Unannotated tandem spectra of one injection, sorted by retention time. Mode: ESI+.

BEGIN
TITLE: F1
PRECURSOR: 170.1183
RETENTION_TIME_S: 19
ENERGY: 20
# Product m/z;I
109.100;100
117.272;36
124.104;53
127.109;38
END

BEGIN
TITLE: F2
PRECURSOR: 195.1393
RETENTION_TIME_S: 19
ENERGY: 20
# Product m/z;I
105.068;66
106.077;84
116.054;45
117.032;61
119.091;52
121.061;55
121.105;93
127.059;66
129.069;48
135.122;100
139.086;75
145.024;50
177.056;100
178.022;68
END

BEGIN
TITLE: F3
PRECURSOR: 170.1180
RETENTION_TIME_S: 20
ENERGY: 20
# Product m/z;I
109.061;24
109.101;100
117.069;32
117.079;24
END

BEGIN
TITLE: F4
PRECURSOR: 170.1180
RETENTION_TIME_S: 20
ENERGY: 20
# Product m/z;I
100.080;49
107.089;70
109.104;100
111.076;58
119.085;77
128.062;44
142.120;53
END

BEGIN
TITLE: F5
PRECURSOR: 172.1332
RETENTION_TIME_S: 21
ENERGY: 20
# Product m/z;I
109.102;100
END

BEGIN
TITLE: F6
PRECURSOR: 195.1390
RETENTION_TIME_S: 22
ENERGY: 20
# Product m/z;I
107.091;92
108.051;36
109.100;33
117.070;33
118.084;36
121.068;32
121.101;41
128.061;29
176.105;100
181.147;32
END

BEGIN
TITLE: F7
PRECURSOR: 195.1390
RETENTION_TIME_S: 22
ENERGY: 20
# Product m/z;I
105.062;14
105.071;17
107.049;11
107.090;27
109.067;100
110.092;10
153.131;11
END

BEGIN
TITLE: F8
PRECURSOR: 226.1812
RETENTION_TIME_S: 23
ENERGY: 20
# Product m/z;I
104.042;10
107.075;5
111.073;100
111.119;9
121.103;19
123.074;13
125.101;7
131.090;11
136.116;6
141.110;10
142.157;9
158.101;7
163.151;16
166.062;15
END

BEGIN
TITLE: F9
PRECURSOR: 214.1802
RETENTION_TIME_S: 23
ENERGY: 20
# Product m/z;I
105.066;38
105.076;30
107.084;30
130.089;30
133.100;100
135.108;85
195.116;51
210.195;38
END

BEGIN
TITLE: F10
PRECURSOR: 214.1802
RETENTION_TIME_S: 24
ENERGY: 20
# Product m/z;I
105.064;100
109.105;57
110.107;9
112.014;12
115.058;13
119.087;26
125.055;9
133.105;10
135.088;18
137.138;30
157.073;10
168.075;9
END

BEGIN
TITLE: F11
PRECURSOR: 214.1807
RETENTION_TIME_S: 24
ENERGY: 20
# Product m/z;I
105.070;69
107.090;51
109.097;46
111.117;59
114.086;54
120.045;64
129.078;56
130.048;49
133.093;56
135.117;72
159.078;62
170.063;100
END

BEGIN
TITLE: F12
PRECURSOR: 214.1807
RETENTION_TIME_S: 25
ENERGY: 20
# Product m/z;I
107.086;62
109.103;45
114.946;38
132.078;34
133.105;100
135.115;51
141.069;72
202.021;43
END

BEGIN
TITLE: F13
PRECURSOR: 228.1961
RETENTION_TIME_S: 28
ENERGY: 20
# Product m/z;I
106.071;30
109.063;13
109.072;13
109.103;100
110.103;42
111.081;22
119.085;13
123.087;17
123.121;27
125.094;17
133.107;25
148.121;13
151.145;17
181.161;14
END

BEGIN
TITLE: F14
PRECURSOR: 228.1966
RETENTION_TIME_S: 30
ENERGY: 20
# Product m/z;I
105.069;9
107.092;10
108.090;8
109.098;100
110.103;8
111.080;9
111.097;11
133.107;18
137.095;12
145.109;7
194.162;9
195.134;9
END

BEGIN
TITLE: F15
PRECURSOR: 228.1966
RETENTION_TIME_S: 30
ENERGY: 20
# Product m/z;I
107.086;24
109.100;100
148.115;50
175.144;13
175.156;7
204.110;11
END

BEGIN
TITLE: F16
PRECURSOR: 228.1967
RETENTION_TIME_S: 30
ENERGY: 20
# Product m/z;I
105.076;19
107.082;66
109.104;74
114.095;20
119.083;100
121.099;19
123.083;32
123.106;24
134.103;53
148.906;18
END

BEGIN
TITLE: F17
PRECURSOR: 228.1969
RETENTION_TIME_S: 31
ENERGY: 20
# Product m/z;I
101.062;39
109.099;90
109.108;83
111.081;41
119.088;43
121.102;78
123.084;39
133.107;65
139.090;100
212.070;50
END

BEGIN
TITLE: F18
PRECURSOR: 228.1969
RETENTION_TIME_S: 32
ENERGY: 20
# Product m/z;I
105.073;8
106.075;10
107.092;24
109.097;100
109.111;20
133.105;11
149.141;8
174.120;12
194.168;15
END

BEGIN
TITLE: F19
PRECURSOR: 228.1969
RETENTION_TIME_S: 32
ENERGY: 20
# Product m/z;I
107.091;15
109.106;100
111.111;10
112.124;11
119.088;13
133.102;11
133.109;13
149.021;11
164.148;12
END

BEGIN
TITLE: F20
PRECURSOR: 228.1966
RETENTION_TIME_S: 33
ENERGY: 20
# Product m/z;I
102.972;55
109.099;52
109.107;67
119.085;100
123.950;64
131.084;62
142.050;48
211.114;45
END

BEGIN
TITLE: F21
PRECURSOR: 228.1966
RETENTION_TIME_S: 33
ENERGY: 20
# Product m/z;I
105.061;85
109.030;56
109.110;72
119.081;49
125.104;72
129.069;51
135.108;64
137.133;56
141.068;90
149.042;62
172.076;100
END

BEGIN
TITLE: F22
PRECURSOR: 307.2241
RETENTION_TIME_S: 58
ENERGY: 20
# Product m/z;I
109.102;58
119.091;100
121.075;65
135.118;47
161.092;67
231.877;44
END

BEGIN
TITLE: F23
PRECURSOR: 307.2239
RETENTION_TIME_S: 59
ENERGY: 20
# Product m/z;I
105.071;81
135.119;63
140.161;50
149.137;33
156.819;83
179.107;33
194.162;83
234.152;100
307.219;76
END

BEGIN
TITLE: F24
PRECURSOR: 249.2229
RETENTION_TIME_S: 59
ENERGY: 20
# Product m/z;I
105.068;6
106.074;7
107.088;15
109.102;24
109.113;6
110.105;6
119.088;15
121.113;100
121.143;5
122.113;5
123.083;6
123.114;7
158.080;6
175.147;5
END

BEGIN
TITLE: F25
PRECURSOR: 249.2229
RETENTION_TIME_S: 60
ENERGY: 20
# Product m/z;I
109.100;67
110.104;80
122.097;100
123.080;63
135.124;77
150.146;73
END

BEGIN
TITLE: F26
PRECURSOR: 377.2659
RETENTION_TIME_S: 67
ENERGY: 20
# Product m/z;I
105.076;21
119.087;56
121.103;28
131.087;23
133.100;23
135.115;29
145.105;21
147.115;32
148.131;22
173.130;26
183.118;29
197.130;29
217.198;100
377.264;69
END

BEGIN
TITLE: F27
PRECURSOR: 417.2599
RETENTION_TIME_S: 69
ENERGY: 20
# Product m/z;I
105.072;38
109.047;34
109.056;21
109.101;18
111.118;17
121.104;18
125.022;74
133.065;27
149.021;21
297.245;25
315.235;35
316.234;100
317.180;22
357.218;26
END

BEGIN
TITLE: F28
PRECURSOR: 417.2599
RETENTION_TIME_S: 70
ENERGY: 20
# Product m/z;I
121.099;8
126.024;4
129.050;18
183.123;5
205.090;6
228.161;5
312.170;6
315.215;41
315.234;22
316.206;18
339.233;11
341.231;5
401.205;12
417.264;100
END

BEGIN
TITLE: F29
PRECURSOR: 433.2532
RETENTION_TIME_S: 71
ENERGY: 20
# Product m/z;I
108.909;5
125.028;7
165.055;7
208.068;11
221.076;12
238.104;18
243.133;22
244.147;4
264.136;4
305.128;4
322.269;7
345.167;100
346.166;35
347.175;6
END

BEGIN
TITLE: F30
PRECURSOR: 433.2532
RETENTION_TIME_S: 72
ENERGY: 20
# Product m/z;I
108.904;13
125.021;58
173.091;13
221.081;48
264.141;21
303.170;12
305.139;32
331.209;12
345.153;50
345.172;100
346.168;44
347.174;31
360.168;23
375.248;14
END

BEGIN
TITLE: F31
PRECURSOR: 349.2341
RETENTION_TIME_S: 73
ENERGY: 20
# Product m/z;I
109.098;100
119.085;69
135.073;60
269.932;40
END

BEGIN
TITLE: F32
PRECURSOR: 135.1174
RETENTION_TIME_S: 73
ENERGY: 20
# Product m/z;I
120.088;100
END

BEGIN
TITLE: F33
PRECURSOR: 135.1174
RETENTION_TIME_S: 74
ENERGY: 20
# Product m/z;I
107.052;76
107.089;100
111.153;88
END

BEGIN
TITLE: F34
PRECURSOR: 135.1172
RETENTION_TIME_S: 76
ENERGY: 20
# Product m/z;I
107.087;100
107.095;75
END

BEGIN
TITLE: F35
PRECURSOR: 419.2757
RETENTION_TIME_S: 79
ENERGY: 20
# Product m/z;I
109.085;2
125.022;2
133.102;3
134.112;2
155.143;3
183.101;2
229.198;2
290.203;2
317.227;4
317.244;10
318.228;2
342.253;3
403.261;3
419.271;100
END

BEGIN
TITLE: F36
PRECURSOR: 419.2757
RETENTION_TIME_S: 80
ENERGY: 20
# Product m/z;I
107.066;8
111.039;6
125.022;3
171.129;4
271.191;3
291.205;3
317.238;16
318.254;7
333.214;3
341.243;11
342.253;6
359.249;5
360.300;4
419.280;100
END

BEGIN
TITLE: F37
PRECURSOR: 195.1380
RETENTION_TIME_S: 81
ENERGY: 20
# Product m/z;I
105.071;70
105.077;80
107.089;17
115.057;37
117.071;100
118.079;21
121.064;51
129.066;37
131.069;21
131.087;39
133.088;18
136.117;27
137.098;45
142.075;29
END

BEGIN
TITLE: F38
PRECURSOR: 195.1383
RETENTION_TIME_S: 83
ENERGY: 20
# Product m/z;I
106.071;43
107.084;63
117.065;35
119.073;100
121.054;35
121.063;49
128.062;45
129.072;49
159.124;49
END

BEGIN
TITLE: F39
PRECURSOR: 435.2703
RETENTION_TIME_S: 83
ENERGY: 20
# Product m/z;I
122.040;21
125.017;46
165.051;19
182.056;54
195.066;37
245.145;17
266.151;17
269.131;19
309.101;80
347.082;32
347.173;100
347.192;29
348.190;13
435.272;17
END

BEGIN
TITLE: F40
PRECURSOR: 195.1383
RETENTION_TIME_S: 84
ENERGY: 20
# Product m/z;I
111.086;28
116.059;20
121.068;23
171.118;100
END

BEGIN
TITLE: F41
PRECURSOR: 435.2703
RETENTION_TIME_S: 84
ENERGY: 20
# Product m/z;I
125.019;21
140.040;22
165.063;9
182.047;14
195.056;30
195.074;11
196.078;21
245.145;8
347.168;35
347.190;100
348.196;38
349.195;30
361.206;10
435.274;16
END

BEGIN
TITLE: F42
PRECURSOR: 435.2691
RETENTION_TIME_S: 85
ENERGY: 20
# Product m/z;I
122.036;7
182.054;18
195.063;23
195.074;6
195.133;5
235.002;14
245.151;18
250.106;5
296.147;6
347.181;100
348.184;33
349.191;8
349.210;7
356.072;6
END

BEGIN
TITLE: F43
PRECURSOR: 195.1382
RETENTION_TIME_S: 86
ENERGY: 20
# Product m/z;I
105.072;85
135.051;46
137.095;51
143.089;64
184.118;100
END

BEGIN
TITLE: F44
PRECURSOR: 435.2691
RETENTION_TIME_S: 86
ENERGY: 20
# Product m/z;I
182.056;34
195.056;10
195.068;21
196.080;16
245.155;10
251.172;12
271.826;12
305.183;15
347.181;100
348.175;11
349.198;17
361.840;18
417.261;16
435.267;21
END

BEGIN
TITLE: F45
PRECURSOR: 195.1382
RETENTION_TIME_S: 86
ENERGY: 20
# Product m/z;I
107.055;36
107.086;46
116.977;18
121.057;100
121.073;23
122.071;41
128.066;18
137.093;42
END

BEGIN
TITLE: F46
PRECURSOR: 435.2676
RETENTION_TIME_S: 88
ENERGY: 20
# Product m/z;I
125.023;19
152.117;17
159.126;49
182.046;14
182.057;50
195.061;76
195.074;14
235.131;100
295.148;44
305.145;15
347.178;23
349.202;25
375.243;23
417.262;32
END

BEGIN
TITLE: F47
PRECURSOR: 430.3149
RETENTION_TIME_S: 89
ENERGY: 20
# Product m/z;I
107.093;45
110.104;31
111.077;34
114.061;20
119.087;20
121.061;19
121.102;39
123.078;47
145.104;53
157.094;28
171.119;20
195.133;100
255.129;19
302.253;20
END

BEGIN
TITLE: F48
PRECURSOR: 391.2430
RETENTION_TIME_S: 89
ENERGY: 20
# Product m/z;I
117.079;29
123.121;21
125.024;50
129.070;20
131.090;38
132.089;24
133.106;100
135.113;21
139.075;38
161.125;61
176.150;33
193.117;20
278.883;25
378.155;21
END

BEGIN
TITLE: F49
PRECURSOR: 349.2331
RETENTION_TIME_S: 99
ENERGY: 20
# Product m/z;I
107.086;11
109.106;12
111.118;13
121.085;16
135.123;12
145.099;10
149.135;11
189.053;16
211.202;12
217.192;15
309.233;12
309.255;15
349.235;100
END

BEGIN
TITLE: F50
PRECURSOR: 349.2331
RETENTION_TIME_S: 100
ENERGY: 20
# Product m/z;I
113.057;40
113.064;100
116.060;87
135.117;70
138.145;45
200.893;51
END

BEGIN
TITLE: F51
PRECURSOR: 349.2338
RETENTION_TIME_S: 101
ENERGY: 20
# Product m/z;I
103.047;34
105.062;27
106.997;30
113.063;27
123.077;33
133.098;25
176.990;32
331.271;32
349.234;100
END

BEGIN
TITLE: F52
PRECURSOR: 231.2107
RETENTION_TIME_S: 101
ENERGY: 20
# Product m/z;I
105.076;37
107.085;51
109.101;100
117.073;31
119.081;31
121.104;34
132.088;40
135.119;88
159.115;29
189.157;34
END

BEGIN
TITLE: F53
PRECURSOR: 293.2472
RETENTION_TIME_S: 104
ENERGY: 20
# Product m/z;I
109.073;100
130.164;100
131.087;85
132.962;70
146.156;73
149.135;88
149.189;76
202.957;73
223.152;58
247.832;67
END

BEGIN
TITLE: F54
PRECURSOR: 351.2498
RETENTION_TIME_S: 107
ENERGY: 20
# Product m/z;I
113.049;51
113.063;60
117.992;49
121.071;47
122.069;53
127.069;84
131.088;51
131.094;49
145.100;56
164.111;47
174.137;88
233.187;60
275.240;100
276.243;49
END

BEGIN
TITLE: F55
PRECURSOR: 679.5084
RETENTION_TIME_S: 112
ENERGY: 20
# Product m/z;I
351.249;100
352.254;26
353.256;2
END

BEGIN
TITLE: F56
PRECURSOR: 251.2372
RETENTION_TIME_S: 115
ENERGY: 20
# Product m/z;I
103.055;13
105.071;14
109.100;15
121.099;13
121.109;19
135.108;20
135.128;100
147.108;33
199.139;17
END

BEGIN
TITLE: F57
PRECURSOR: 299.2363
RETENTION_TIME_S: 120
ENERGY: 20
# Product m/z;I
105.071;32
107.047;41
117.072;48
119.087;58
122.070;65
131.084;100
133.112;45
141.067;32
149.133;33
150.137;35
163.112;71
181.149;49
225.135;33
230.260;33
END

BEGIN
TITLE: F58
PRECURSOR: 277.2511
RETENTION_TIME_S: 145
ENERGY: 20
# Product m/z;I
105.077;38
107.085;75
108.090;33
109.102;100
110.105;36
111.075;26
123.076;29
123.120;88
147.067;30
149.021;62
149.135;36
161.133;41
201.035;29
END

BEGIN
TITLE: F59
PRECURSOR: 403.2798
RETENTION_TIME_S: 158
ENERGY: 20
# Product m/z;I
107.088;8
109.099;4
110.103;6
113.099;4
121.115;4
125.020;49
135.112;5
149.022;7
178.124;4
193.181;24
206.163;4
343.240;5
365.308;12
403.285;100
END

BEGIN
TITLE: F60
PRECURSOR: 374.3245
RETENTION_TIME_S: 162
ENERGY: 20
# Product m/z;I
107.086;5
109.098;7
121.100;10
123.115;2
135.117;5
279.266;100
280.269;25
281.276;4
297.277;43
298.281;7
END

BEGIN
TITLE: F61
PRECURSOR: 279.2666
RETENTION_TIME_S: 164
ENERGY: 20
# Product m/z;I
107.087;76
108.082;100
109.099;46
109.106;49
110.102;27
123.116;30
134.091;25
135.094;36
141.070;29
149.023;42
201.050;89
211.136;25
274.962;30
END

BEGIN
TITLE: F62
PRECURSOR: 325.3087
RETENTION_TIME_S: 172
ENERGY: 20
# Product m/z;I
101.057;68
109.101;70
121.104;62
163.044;100
284.305;57
290.207;54
END

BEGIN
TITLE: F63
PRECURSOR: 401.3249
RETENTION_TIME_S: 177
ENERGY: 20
# Product m/z;I
103.044;6
107.086;5
109.091;14
109.103;100
110.105;6
111.119;25
113.062;24
123.073;10
123.118;36
125.138;6
137.138;11
281.284;11
305.284;19
323.297;17
END

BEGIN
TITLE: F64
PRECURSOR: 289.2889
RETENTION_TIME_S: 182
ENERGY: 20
# Product m/z;I
121.102;42
135.115;100
161.062;42
END

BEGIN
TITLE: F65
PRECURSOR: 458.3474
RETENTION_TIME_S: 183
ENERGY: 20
# Product m/z;I
107.087;41
108.087;33
109.106;11
121.105;100
123.119;8
135.119;99
149.134;18
197.192;32
205.016;7
261.259;56
262.245;11
321.283;13
338.187;31
381.306;8
END

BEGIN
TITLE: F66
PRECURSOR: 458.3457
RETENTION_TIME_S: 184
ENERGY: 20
# Product m/z;I
109.105;34
111.124;25
121.103;100
122.106;36
123.123;20
125.107;16
135.115;23
135.128;19
137.135;18
142.946;20
149.133;30
151.149;17
262.283;17
293.042;19
END

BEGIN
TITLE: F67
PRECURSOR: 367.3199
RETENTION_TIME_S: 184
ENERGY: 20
# Product m/z;I
101.056;13
101.063;36
109.104;12
121.095;100
121.107;21
123.122;12
131.080;19
135.116;71
166.053;12
244.085;12
275.235;18
321.211;24
328.083;16
367.317;13
END

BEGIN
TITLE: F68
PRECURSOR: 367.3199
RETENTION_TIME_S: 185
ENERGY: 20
# Product m/z;I
107.089;47
109.104;100
113.056;63
121.104;37
133.093;39
135.118;57
250.969;39
END

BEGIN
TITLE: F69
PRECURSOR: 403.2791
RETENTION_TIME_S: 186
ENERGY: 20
# Product m/z;I
117.055;29
121.111;38
129.016;36
175.113;36
191.886;100
206.196;37
240.978;27
307.298;58
308.303;59
357.246;29
385.293;37
END

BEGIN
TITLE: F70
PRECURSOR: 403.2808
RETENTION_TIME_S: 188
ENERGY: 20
# Product m/z;I
105.105;3
107.086;5
121.102;6
135.124;3
149.020;8
257.143;64
257.186;3
307.300;100
308.294;33
308.312;29
313.117;9
325.306;29
326.304;4
403.281;4
END

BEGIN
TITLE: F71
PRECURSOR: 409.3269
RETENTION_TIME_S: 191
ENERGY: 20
# Product m/z;I
137.098;15
149.000;13
149.013;16
149.025;100
149.034;37
150.032;11
151.036;15
167.038;10
189.133;19
265.088;29
409.330;75
END

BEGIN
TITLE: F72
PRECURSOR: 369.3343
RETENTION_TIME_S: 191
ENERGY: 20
# Product m/z;I
109.095;16
109.103;100
110.105;13
111.046;8
111.119;29
123.115;36
123.128;13
124.124;4
125.132;4
137.134;8
138.138;13
139.115;4
193.185;4
309.322;4
END

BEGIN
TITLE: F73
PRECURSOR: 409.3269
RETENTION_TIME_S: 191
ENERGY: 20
# Product m/z;I
107.083;4
111.111;6
121.031;19
149.016;13
149.028;37
150.029;7
249.225;3
392.319;3
409.329;100
END

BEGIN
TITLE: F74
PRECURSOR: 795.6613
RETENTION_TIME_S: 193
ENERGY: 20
# Product m/z;I
149.022;6
167.034;6
207.135;3
391.284;3
409.271;6
409.293;6
409.327;100
410.332;34
411.326;3
416.943;6
END

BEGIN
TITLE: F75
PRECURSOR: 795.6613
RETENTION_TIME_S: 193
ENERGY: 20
# Product m/z;I
149.028;9
167.036;2
184.078;7
305.140;2
321.280;2
333.900;6
391.284;5
409.211;5
409.303;35
409.328;100
410.325;26
411.335;10
446.250;2
558.438;2
END

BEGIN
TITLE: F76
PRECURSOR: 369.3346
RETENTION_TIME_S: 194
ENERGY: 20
# Product m/z;I
101.061;100
109.098;13
109.105;18
111.047;48
112.049;18
123.117;38
127.044;7
129.018;8
129.046;21
129.054;43
129.060;58
147.061;14
169.938;36
233.052;9
END

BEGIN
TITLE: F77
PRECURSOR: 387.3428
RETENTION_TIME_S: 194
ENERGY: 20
# Product m/z;I
109.104;4
121.027;2
149.025;100
END

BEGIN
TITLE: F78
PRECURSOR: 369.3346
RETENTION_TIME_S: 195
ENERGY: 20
# Product m/z;I
101.047;17
101.059;67
109.103;30
110.107;45
111.048;100
111.112;24
129.054;77
129.065;13
135.119;14
208.951;14
248.988;14
278.282;14
283.053;20
356.078;20
END

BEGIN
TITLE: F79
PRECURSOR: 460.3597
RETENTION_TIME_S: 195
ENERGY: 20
# Product m/z;I
109.099;64
109.106;28
111.118;57
125.142;21
172.968;62
175.113;26
208.029;33
263.272;57
263.297;100
281.041;26
299.240;44
323.298;21
383.314;26
384.322;76
END

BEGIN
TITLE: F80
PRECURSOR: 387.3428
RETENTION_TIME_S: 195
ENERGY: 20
# Product m/z;I
111.043;3
121.028;3
149.025;100
167.029;2
167.039;2
END

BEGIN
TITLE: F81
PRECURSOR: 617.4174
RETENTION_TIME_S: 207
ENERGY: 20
# Product m/z;I
163.039;19
165.051;9
175.080;10
181.094;21
187.075;10
201.094;8
203.066;12
205.058;11
217.117;13
257.152;100
285.142;25
285.156;11
317.162;21
317.184;18
END

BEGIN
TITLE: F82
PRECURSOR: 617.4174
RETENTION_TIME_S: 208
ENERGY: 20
# Product m/z;I
153.058;9
163.039;28
165.059;11
175.076;20
177.087;10
201.094;15
235.099;11
257.155;100
258.155;15
285.144;33
289.185;12
317.172;28
317.184;17
557.397;10
END

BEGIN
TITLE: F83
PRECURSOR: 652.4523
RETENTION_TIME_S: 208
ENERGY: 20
# Product m/z;I
109.104;8
149.059;11
163.042;7
165.058;7
195.068;12
205.049;9
235.090;9
235.108;8
247.092;17
257.154;100
258.156;29
285.151;38
317.177;53
318.176;7
END

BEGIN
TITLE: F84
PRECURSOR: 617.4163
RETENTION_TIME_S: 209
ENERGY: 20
# Product m/z;I
161.060;8
163.042;12
165.051;8
175.074;19
189.091;12
201.090;9
235.094;9
247.088;11
257.156;100
258.158;26
285.149;34
317.167;23
317.185;13
558.404;11
END

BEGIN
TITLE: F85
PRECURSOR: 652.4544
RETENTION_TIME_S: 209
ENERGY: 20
# Product m/z;I
217.172;52
224.151;16
235.093;10
235.113;13
247.092;15
247.102;11
257.153;81
285.147;35
289.124;13
317.170;100
354.256;12
371.255;11
373.270;11
557.388;15
END

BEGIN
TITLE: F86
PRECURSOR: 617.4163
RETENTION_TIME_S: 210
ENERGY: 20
# Product m/z;I
123.117;7
163.043;15
173.095;16
189.088;12
201.091;11
213.132;7
235.103;8
257.158;100
258.154;30
285.146;23
317.177;20
318.179;8
461.268;7
557.412;10
END

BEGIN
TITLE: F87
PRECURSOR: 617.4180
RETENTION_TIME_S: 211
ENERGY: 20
# Product m/z;I
153.061;14
163.037;14
163.077;16
169.097;12
213.162;9
225.089;13
257.150;100
258.159;14
285.154;10
316.162;47
338.173;23
375.232;16
557.390;14
568.420;16
END

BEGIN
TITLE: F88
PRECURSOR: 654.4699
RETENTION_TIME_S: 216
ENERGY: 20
# Product m/z;I
123.041;18
137.056;26
187.071;20
257.156;100
257.228;84
259.173;22
285.152;36
307.297;38
313.251;66
314.151;17
317.172;65
317.192;18
341.252;30
559.399;20
END

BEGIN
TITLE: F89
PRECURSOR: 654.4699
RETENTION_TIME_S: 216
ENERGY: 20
# Product m/z;I
177.134;22
195.072;22
205.040;40
257.156;100
258.160;44
259.153;93
285.149;41
313.254;36
317.162;30
317.177;95
341.250;38
373.276;23
478.310;25
559.401;61
END

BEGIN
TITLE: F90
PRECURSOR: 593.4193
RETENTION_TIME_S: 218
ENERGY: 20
# Product m/z;I
163.042;27
165.056;46
176.080;16
215.108;13
243.127;12
257.156;100
285.150;22
286.168;12
317.171;20
347.256;43
348.266;14
409.273;13
533.370;28
534.404;12
END

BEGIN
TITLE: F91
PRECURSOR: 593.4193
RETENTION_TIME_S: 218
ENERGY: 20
# Product m/z;I
153.059;19
163.040;25
165.055;54
165.065;24
175.078;21
215.125;14
229.089;13
229.156;12
257.151;100
258.151;16
317.173;19
347.241;12
347.270;27
348.262;15
END

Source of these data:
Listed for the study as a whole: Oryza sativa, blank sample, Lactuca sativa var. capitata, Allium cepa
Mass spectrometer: Waters Xevo G2 Q-Tof
Sample: organism: Persea americana; tissue: fruit storage parenchyma(fruit flesh)
Data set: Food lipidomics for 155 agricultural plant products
